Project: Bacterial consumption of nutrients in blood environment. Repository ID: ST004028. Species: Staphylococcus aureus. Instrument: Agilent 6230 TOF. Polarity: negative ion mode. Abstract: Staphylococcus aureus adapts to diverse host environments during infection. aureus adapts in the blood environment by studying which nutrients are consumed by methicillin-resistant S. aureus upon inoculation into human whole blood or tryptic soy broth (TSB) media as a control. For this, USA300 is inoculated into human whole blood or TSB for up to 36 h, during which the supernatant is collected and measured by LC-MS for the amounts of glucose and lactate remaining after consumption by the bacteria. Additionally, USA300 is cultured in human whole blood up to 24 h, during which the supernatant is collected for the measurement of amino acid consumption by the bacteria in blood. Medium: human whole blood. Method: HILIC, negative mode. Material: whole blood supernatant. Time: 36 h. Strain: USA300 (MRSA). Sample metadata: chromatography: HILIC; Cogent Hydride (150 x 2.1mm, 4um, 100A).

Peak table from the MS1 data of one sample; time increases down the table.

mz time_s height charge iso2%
232.928 34 6.6e3 - -
130.987 35 2.5e4 - -
242.094 35 9.9e3 - -
1021.665 36 1.2e4 - -
412.149 36 7.0e3 - -
236.954 37 8.1e3 - -
252.908 37 7.7e3 - -
272.921 37 7.7e3 - -
321.817 37 7.1e3 - -
171.057 38 1.0e4 - -
111.885 39 8.7e3 - -
110.976 40 6.7e3 - -
723.533 42 3.4e4 1 -
675.199 42 1.1e4 - -
359.077 42 9.4e3 - -
751.564 42 9.2e3 - -
190.992 43 3.2e4 - -
231.008 43 3.0e4 - -
435.010 43 2.8e4 - -
246.046 43 2.8e4 - -
498.929 43 2.5e4 - -
348.957 43 2.3e4 - -
264.889 43 2.2e4 - -
508.155 43 2.1e4 - -
353.089 43 1.9e4 - -
516.170 43 1.5e4 1 38
562.212 43 1.5e4 - -
240.984 43 1.5e4 - -
1124.004 43 1.4e4 - -
800.244 43 1.3e4 1 -
535.179 43 1.2e4 - -
206.996 43 1.2e4 - -
293.036 43 1.0e4 - -
536.169 43 1.0e4 - -
546.198 43 9.2e3 - -
563.199 43 7.3e3 - -
201.019 44 3.2e4 - -
246.982 44 3.0e4 - -
382.988 44 3.0e4 - -
378.032 44 2.8e4 - -
